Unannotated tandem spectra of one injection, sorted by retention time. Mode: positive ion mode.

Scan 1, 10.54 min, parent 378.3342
378.3300 (100); 331.2148 (19); 317.1777 (36); 303.1944 (18); 295.1887 (25); 278.0718 (21); 203.0982 (18); 199.0093 (16); 192.0247 (17); 138.9780 (17); 137.9639 (19); 136.1026 (16); 127.9982 (18); 123.0528 (16)

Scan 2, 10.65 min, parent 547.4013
545.3981 (5); 545.3694 (7); 421.1637 (4); 373.4476 (3); 330.2072 (5); 329.1959 (32); 313.1940 (9); 312.1930 (22); 311.2774 (3); 311.1890 (100); 295.1846 (5); 294.1791 (11); 293.1779 (93); 184.0291 (4)

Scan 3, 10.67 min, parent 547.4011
545.3983 (4); 330.2005 (7); 329.1999 (39); 313.1978 (3); 312.1927 (10); 311.1892 (100); 294.1822 (13); 293.1775 (57)

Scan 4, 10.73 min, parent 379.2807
331.2067 (12); 329.2036 (42); 317.2060 (7); 314.2144 (7); 313.2015 (8); 312.1890 (22); 311.1886 (100); 295.1910 (10); 294.1842 (13); 293.1770 (79); 289.1779 (8); 181.1034 (7); 110.9718 (7); 97.9682 (7)

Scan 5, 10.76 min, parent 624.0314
622.0291 (100); 558.0167 (4); 540.0062 (12); 477.9866 (5); 393.9699 (3)

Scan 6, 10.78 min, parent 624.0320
622.0294 (100); 558.0138 (4); 540.0046 (12); 477.9875 (5); 475.9932 (3); 393.9695 (4)

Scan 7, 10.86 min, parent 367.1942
367.1935 (100); 317.2008 (12); 299.1844 (12); 259.0944 (8); 243.0618 (11); 209.0440 (12); 194.0958 (6); 174.8799 (6); 153.0193 (7); 133.0327 (8); 130.0822 (7); 121.1001 (9); 119.0161 (8); 97.9675 (7)

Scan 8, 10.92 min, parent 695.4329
693.4069 (6); 692.4915 (6); 417.1869 (4); 413.3087 (10); 405.3416 (4); 385.1955 (5); 368.1976 (23); 368.1094 (3); 367.1931 (100); 351.2202 (5); 319.1913 (4); 250.0995 (4); 223.1427 (4); 85.9674 (4)

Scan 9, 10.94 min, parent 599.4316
355.2154 (7); 338.2080 (23); 337.2046 (100); 320.1974 (19); 319.1945 (76)

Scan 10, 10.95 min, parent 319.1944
319.1936 (100); 298.0344 (7); 257.1049 (8); 240.1000 (8); 239.0986 (8); 193.0881 (9); 153.0273 (9); 151.0763 (9); 147.1183 (15); 133.1015 (9); 124.9898 (8); 110.9736 (7); 97.9692 (13); 95.0858 (16)

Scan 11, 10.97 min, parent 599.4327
355.2152 (7); 339.2082 (7); 338.2073 (23); 337.2049 (100); 321.1983 (3); 320.1965 (16); 319.1946 (76)

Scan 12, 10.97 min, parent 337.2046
337.2039 (89); 319.1930 (70); 191.0027 (21); 189.0043 (39); 185.0102 (27); 177.0206 (20); 174.9892 (46); 170.9932 (100); 169.0109 (21); 167.0099 (21); 165.0217 (31); 153.0213 (24); 152.9947 (32); 131.0002 (34)

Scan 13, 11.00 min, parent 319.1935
319.1950 (100); 239.0969 (9); 217.0703 (5); 200.0717 (6); 185.0483 (6); 175.1483 (8); 163.1460 (7); 151.1104 (5); 137.0582 (7); 133.1259 (4); 128.9853 (5); 119.0870 (10); 104.9993 (5); 97.9648 (14)

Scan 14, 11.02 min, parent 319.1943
319.1935 (100); 263.2365 (6); 221.0869 (7); 175.1472 (8); 172.0437 (8); 169.1098 (7); 161.1335 (6); 147.1153 (6); 121.1001 (7); 110.9744 (11); 109.0994 (11); 104.9989 (8); 97.9657 (8); 95.0841 (7)

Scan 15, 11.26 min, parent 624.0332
622.0291 (100); 558.0172 (5); 540.0058 (13); 477.9899 (4); 475.9926 (3); 455.9879 (3)

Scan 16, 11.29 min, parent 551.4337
426.3209 (22); 350.2253 (10); 349.2228 (13); 343.1928 (10); 332.2216 (25); 331.2137 (82); 314.2084 (38); 313.2040 (100); 296.2061 (9); 295.1919 (82); 257.2475 (26); 216.9783 (9); 184.0772 (10); 162.9503 (14)

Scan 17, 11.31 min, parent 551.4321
506.3577 (8); 426.3198 (16); 417.3124 (15); 343.1892 (6); 332.2202 (15); 331.2164 (73); 314.2075 (25); 313.2036 (100); 303.7454 (6); 303.2344 (7); 296.2068 (13); 295.1925 (69); 275.2579 (8); 257.2464 (15)

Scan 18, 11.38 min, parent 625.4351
623.0292 (44); 622.0284 (100); 558.0135 (5); 541.0062 (3); 540.0075 (14); 478.9831 (4); 477.9907 (6); 475.9977 (5); 455.9963 (7); 413.9782 (3); 394.9677 (4); 369.2106 (4)

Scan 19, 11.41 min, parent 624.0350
622.0287 (100); 558.0135 (5); 540.0042 (14); 477.9884 (5)

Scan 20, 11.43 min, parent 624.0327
624.0328 (3); 622.0286 (100); 558.0159 (4); 540.0052 (13); 477.9887 (5); 393.9692 (3)

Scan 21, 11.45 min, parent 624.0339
622.0289 (100); 558.0149 (6); 540.0057 (16); 477.9879 (6); 455.9867 (4); 393.9713 (4)

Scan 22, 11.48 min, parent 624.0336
622.0288 (100); 558.0161 (6); 540.0065 (13); 477.9885 (6); 475.9928 (3); 393.9697 (4)

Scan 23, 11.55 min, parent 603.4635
358.2380 (5); 357.2314 (24); 341.2230 (3); 340.2229 (22); 339.2202 (100); 322.2141 (9); 321.2097 (51)

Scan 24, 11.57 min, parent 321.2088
321.2096 (100); 319.2190 (16); 266.8474 (17); 265.2496 (20); 241.1070 (19); 205.1967 (16); 193.1282 (25); 181.1597 (20); 163.1523 (27); 149.1371 (28); 116.0037 (16); 111.0823 (16); 109.1001 (18); 97.1034 (22)

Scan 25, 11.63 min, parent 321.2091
321.2079 (100); 303.1653 (12); 291.1584 (12); 283.1569 (17); 269.1395 (20); 181.0543 (17); 157.1225 (13); 153.1283 (12); 149.1329 (31); 135.1143 (32); 112.9967 (11); 103.0538 (12); 97.0641 (22); 95.0790 (12)

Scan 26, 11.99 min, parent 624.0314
624.0326 (3); 622.0292 (100); 558.0148 (6); 540.0054 (12); 477.9897 (6); 475.9943 (3); 393.9693 (3)

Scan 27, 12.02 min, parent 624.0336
624.0374 (3); 622.0290 (100); 558.0161 (4); 541.0114 (3); 540.0054 (16); 477.9889 (6); 475.9932 (3)

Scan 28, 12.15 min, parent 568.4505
532.3618 (13); 506.3452 (15); 427.3206 (29); 426.8205 (66); 426.3152 (100); 419.8252 (14); 418.3113 (17); 417.8140 (48); 417.3132 (29); 377.2997 (14); 264.2647 (17); 184.0768 (17); 162.9486 (29); 121.1045 (13)

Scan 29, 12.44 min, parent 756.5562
756.5548 (100); 755.0432 (5); 673.0223 (5); 646.3463 (6); 617.5865 (6); 573.9755 (5); 478.7892 (5); 339.2857 (8); 311.2579 (4); 185.0747 (7); 184.0732 (97); 117.9616 (4); 104.1058 (4); 91.0542 (4)

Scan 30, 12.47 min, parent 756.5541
756.5561 (100); 754.0548 (6); 553.6938 (3); 407.1747 (3); 373.2437 (3); 337.2598 (3); 313.2801 (3); 240.2341 (3); 215.0478 (3); 185.0719 (5); 184.0734 (87); 184.0182 (3); 146.9787 (3)

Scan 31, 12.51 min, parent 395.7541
337.1971 (7); 313.1960 (7); 265.2681 (11); 264.2670 (51); 209.0232 (6); 194.0156 (7); 185.0784 (6); 184.0732 (100); 179.0763 (7); 166.0614 (10); 161.9606 (8); 159.9709 (7); 124.9981 (19); 98.9754 (6)

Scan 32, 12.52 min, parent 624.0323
622.0283 (100); 558.0174 (5); 540.0057 (13); 477.9882 (5); 455.9870 (4)

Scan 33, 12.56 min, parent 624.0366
624.0315 (3); 622.0280 (100); 558.0150 (4); 540.0052 (11); 477.9890 (5)

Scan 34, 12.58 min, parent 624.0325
622.0290 (100); 558.0151 (5); 541.0104 (3); 540.0044 (12); 477.9893 (6); 393.9707 (4)

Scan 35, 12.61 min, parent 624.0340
622.0285 (100); 558.0178 (4); 540.0040 (10); 477.9897 (4); 475.9935 (3); 455.9872 (3); 393.9712 (4)

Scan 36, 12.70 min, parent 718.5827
557.5319 (43); 556.5240 (58); 539.5186 (21); 538.5206 (77); 520.5120 (19); 328.2967 (12); 318.2979 (20); 300.2887 (25); 282.2768 (49); 265.2506 (16); 264.2697 (27); 248.9773 (12); 239.2342 (18); 184.0728 (100)

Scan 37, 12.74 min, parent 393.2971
393.2978 (28); 340.3544 (9); 281.1769 (8); 265.2712 (20); 264.2670 (41); 240.0233 (6); 198.9728 (8); 185.0710 (12); 184.1021 (6); 184.0726 (100); 180.9603 (6); 180.0819 (6); 171.1185 (6); 124.9988 (23)

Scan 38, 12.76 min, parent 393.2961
393.2953 (100); 340.3640 (14); 281.1699 (13); 265.2728 (9); 264.2662 (54); 263.2607 (8); 241.0339 (8); 185.0721 (16); 184.0721 (100); 180.9543 (19); 166.0795 (8); 162.9440 (12); 149.0278 (13); 125.0014 (27)

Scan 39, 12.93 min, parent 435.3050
422.8237 (11); 413.3019 (11); 404.8090 (11); 365.1790 (10); 304.1018 (10); 293.1519 (10); 269.1410 (11); 264.2707 (20); 253.0921 (10); 240.0383 (11); 220.9186 (10); 184.0724 (100); 170.0085 (10); 131.0032 (10)

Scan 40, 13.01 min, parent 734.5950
597.4822 (12); 594.5884 (43); 593.5809 (45); 591.5720 (14); 556.5167 (17); 239.2482 (12); 239.1283 (11); 185.0751 (46); 184.0728 (100); 170.7982 (12); 163.1505 (12); 159.1060 (11); 111.0818 (11); 53.0099 (12)

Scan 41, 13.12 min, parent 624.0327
622.0284 (100); 558.0145 (5); 540.0058 (15); 477.9883 (5); 475.9923 (4); 455.9908 (3); 413.9730 (3); 393.9681 (4)

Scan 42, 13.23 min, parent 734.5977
732.4788 (9); 595.5914 (8); 594.5881 (11); 593.5815 (16); 591.5662 (8); 590.5824 (7); 575.5015 (9); 313.2732 (9); 247.2563 (9); 185.0766 (9); 184.0714 (100); 166.0590 (8); 164.0031 (8); 150.0582 (8)

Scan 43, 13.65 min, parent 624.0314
624.0358 (4); 622.0282 (100); 558.0176 (5); 540.0062 (14); 477.9855 (6); 475.9943 (3); 455.9858 (4); 415.9722 (3); 393.9695 (3)

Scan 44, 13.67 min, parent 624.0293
622.0284 (100); 558.0140 (5); 540.0040 (13); 477.9895 (5)

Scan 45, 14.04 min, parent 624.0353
624.0344 (3); 622.0286 (100); 558.0149 (5); 540.0052 (13); 477.9859 (7); 475.9961 (3); 455.9875 (3); 413.9779 (3)

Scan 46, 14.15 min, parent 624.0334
624.0375 (3); 622.0284 (100); 558.0168 (4); 540.0050 (15); 477.9878 (5); 455.9869 (3); 331.9562 (3)

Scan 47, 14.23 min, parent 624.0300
622.0281 (100); 558.0150 (5); 540.0041 (16); 477.9864 (5)

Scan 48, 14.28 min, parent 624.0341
624.0330 (3); 622.0278 (100); 558.0165 (4); 540.0057 (13); 477.9876 (6); 393.9716 (4)

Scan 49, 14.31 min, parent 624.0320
624.0337 (4); 622.0278 (100); 558.0159 (5); 540.0049 (15); 477.9883 (5); 475.9907 (3); 393.9690 (4)

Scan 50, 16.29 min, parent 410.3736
410.3774 (23); 377.3249 (46); 376.3218 (100); 350.3447 (29); 349.3336 (17); 348.3240 (53); 338.3399 (24); 334.3210 (19); 333.3228 (19); 193.1987 (18); 184.0692 (21); 161.1327 (23); 140.1089 (21); 109.0969 (19)

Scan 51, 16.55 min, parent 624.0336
622.0283 (100); 558.0134 (4); 540.0054 (14); 477.9889 (6); 455.9860 (3); 393.9721 (3)

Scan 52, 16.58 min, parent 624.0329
622.0292 (100); 558.0156 (5); 540.0056 (14); 477.9887 (5); 475.9933 (3); 393.9688 (4)

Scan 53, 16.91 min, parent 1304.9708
1304.9542 (31); 1216.0579 (13); 1189.0665 (13); 713.9601 (19); 711.9664 (21); 704.9725 (18); 703.9568 (40); 702.9728 (29); 701.9590 (100); 685.9453 (14); 684.2303 (13); 683.9561 (32); 681.9677 (15); 622.0352 (30)

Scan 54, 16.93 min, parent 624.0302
622.0287 (100); 558.0165 (4); 540.0049 (12); 477.9885 (6); 475.9929 (3); 393.9699 (3)

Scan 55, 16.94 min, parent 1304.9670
1304.9784 (12); 1304.9586 (15); 713.9540 (13); 713.0556 (6); 712.9796 (10); 711.9534 (20); 703.9543 (42); 702.9707 (16); 701.9547 (100); 685.9437 (6); 683.9467 (30); 622.0446 (11); 618.0846 (6); 102.1023 (6)

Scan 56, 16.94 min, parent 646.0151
644.0083 (100); 640.9130 (9); 636.6676 (10); 602.0223 (15); 601.3619 (8); 509.1909 (9); 490.7997 (10); 467.8907 (10); 462.3110 (8); 459.0692 (8); 365.9547 (10); 365.7758 (9); 347.1849 (8); 112.0508 (8)

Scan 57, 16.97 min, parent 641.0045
613.3734 (33); 602.0265 (100); 539.8951 (37); 537.3732 (37); 521.0703 (32); 512.6953 (36); 498.8695 (34); 485.7333 (36); 477.9896 (43); 458.9412 (35); 408.0541 (33); 276.9063 (34); 220.0051 (34); 200.9141 (29)

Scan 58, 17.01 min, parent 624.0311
622.0284 (100); 558.0157 (4); 540.0051 (12); 477.9883 (5); 475.9929 (3); 393.9709 (3)

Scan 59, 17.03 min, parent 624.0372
624.0370 (3); 622.0338 (100); 558.0197 (4); 540.0087 (13); 477.9930 (5); 475.9963 (3); 393.9727 (3)

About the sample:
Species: Mus musculus
Acquired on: maXis
Preparation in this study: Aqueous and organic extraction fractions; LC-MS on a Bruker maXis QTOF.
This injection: extract: aqueous
Data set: Mouse dataset
